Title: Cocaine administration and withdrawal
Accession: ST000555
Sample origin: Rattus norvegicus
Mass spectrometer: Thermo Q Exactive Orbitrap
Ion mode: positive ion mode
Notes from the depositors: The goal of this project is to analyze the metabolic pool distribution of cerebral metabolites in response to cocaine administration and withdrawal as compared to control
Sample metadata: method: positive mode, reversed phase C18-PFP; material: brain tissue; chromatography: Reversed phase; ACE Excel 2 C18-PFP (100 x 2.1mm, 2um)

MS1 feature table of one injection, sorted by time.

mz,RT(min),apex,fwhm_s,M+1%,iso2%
800.6,5.96,3.1e4,3,-,-
426.2,5.96,1.4e5,3,-,-
819.9,5.96,1.2e5,2,-,-
427.2,5.96,1.1e5,3,-,-
801.1,5.96,8.2e4,2,-,-
603.4,5.96,8.1e4,3,-,-
604.4,5.96,7.4e4,2,-,-
428.1,5.96,6.1e4,2,-,-
900.0,5.96,5.8e4,2,-,-
688.1,5.96,5.5e4,4,-,-
727.5,5.96,5.2e4,2,-,-
891.1,5.96,4.4e4,3,52,-
689.5,5.96,3.9e4,4,-,-
978.3,5.96,3.7e4,2,-,-
847.5,5.96,3.6e4,5,-,-
440.2,5.96,3.5e4,4,-,-
534.4,5.96,3.4e4,4,-,-
505.3,5.97,1.3e5,2,53,-
507.4,5.97,1.2e5,2,39,28
900.9,5.97,7.4e4,2,64,-
693.2,5.97,6.5e4,3,-,-
409.1,5.97,6.1e4,2,-,-
536.1,5.97,4.8e4,6,-,-
428.8,5.97,4.0e4,4,-,-
422.5,5.97,3.7e4,4,-,-
184.4,5.97,3.4e4,5,-,-
695.8,5.97,3.2e4,2,-,-
911.4,5.97,3.2e4,3,-,-
832.7,5.97,3.1e4,3,-,-
688.5,5.98,4.8e4,2,-,-
692.4,5.98,3.8e4,2,-,-
533.6,5.98,3.9e4,3,-,-
482.2,5.98,3.2e4,3,-,-
550.0,5.98,3.0e4,6,-,-
390.9,5.99,6.7e4,3,-,-
392.9,5.99,5.8e4,2,-,-
356.4,5.99,5.5e4,2,-,-
326.1,5.99,4.9e4,3,-,-
271.0,5.99,4.8e4,4,-,-
384.9,5.99,4.1e4,3,-,-
312.1,5.99,4.0e4,3,-,-
535.5,5.99,3.5e4,4,-,-
530.6,5.99,3.3e4,3,-,-
392.0,5.99,3.2e4,5,-,-
469.3,5.99,3.2e4,6,-,-
616.4,5.99,3.0e4,2,-,-
176.1,6.00,1.2e5,3,-,-
314.9,6.00,3.6e4,9,-,-
532.3,6.00,3.3e4,8,-,-
313.1,6.00,3.2e4,22,-,-
538.2,6.00,3.0e4,15,49,-
288.4,6.00,8.5e4,4,-,-
328.0,6.00,8.4e4,3,-,-
242.9,6.00,6.3e4,2,-,-
203.2,6.00,5.4e4,5,-,-
274.3,6.00,5.2e4,4,-,-
382.8,6.00,4.3e4,3,-,-
300.9,6.00,4.0e4,2,-,-
273.0,6.00,3.7e4,3,-,-
302.2,6.00,3.7e4,2,-,-
661.3,6.00,3.4e4,9,-,-
263.0,6.00,3.3e4,4,-,-
318.7,6.00,3.1e4,6,-,-
334.7,6.01,5.8e4,3,-,-
160.3,6.01,4.3e4,7,-,-
274.9,6.01,4.3e4,6,-,-
354.5,6.01,4.1e4,3,-,-
249.2,6.01,4.0e4,3,-,-
387.0,6.01,3.2e4,4,-,-
204.1,6.02,1.2e5,4,-,-
287.3,6.02,3.9e4,4,-,-
301.2,6.02,3.8e4,5,-,-
313.9,6.02,3.4e4,5,-,-
256.2,6.03,3.5e4,14,-,-
660.3,6.04,6.0e4,6,-,-
376.0,6.04,5.6e4,4,-,-
268.1,6.04,4.4e4,6,-,-
478.1,6.04,3.0e4,4,-,-
606.2,6.05,4.6e4,3,-,-
486.5,6.05,5.5e4,3,-,-
234.0,6.08,4.5e4,26,-,-
596.3,6.08,3.5e4,15,-,-
862.1,6.08,3.3e4,4,73,-
606.3,6.09,5.3e4,16,-,-
568.4,6.09,3.2e4,3,-,-
412.9,6.10,6.9e4,4,-,-
414.1,6.10,5.5e4,4,-,-
615.5,6.10,4.4e4,4,-,-
688.3,6.10,4.2e4,3,-,-
593.3,6.10,3.7e4,4,-,-
591.3,6.10,3.7e4,3,-,-
690.5,6.10,3.5e4,3,-,-
656.3,6.10,3.4e4,8,-,-
526.3,6.10,3.4e4,4,-,-
667.4,6.10,3.3e4,5,-,-
876.5,6.10,3.1e4,10,-,-
643.3,6.10,3.1e4,5,58,-
410.9,6.10,1.2e5,3,-,-
393.2,6.10,1.0e5,3,41,-
654.2,6.10,8.2e4,2,62,-
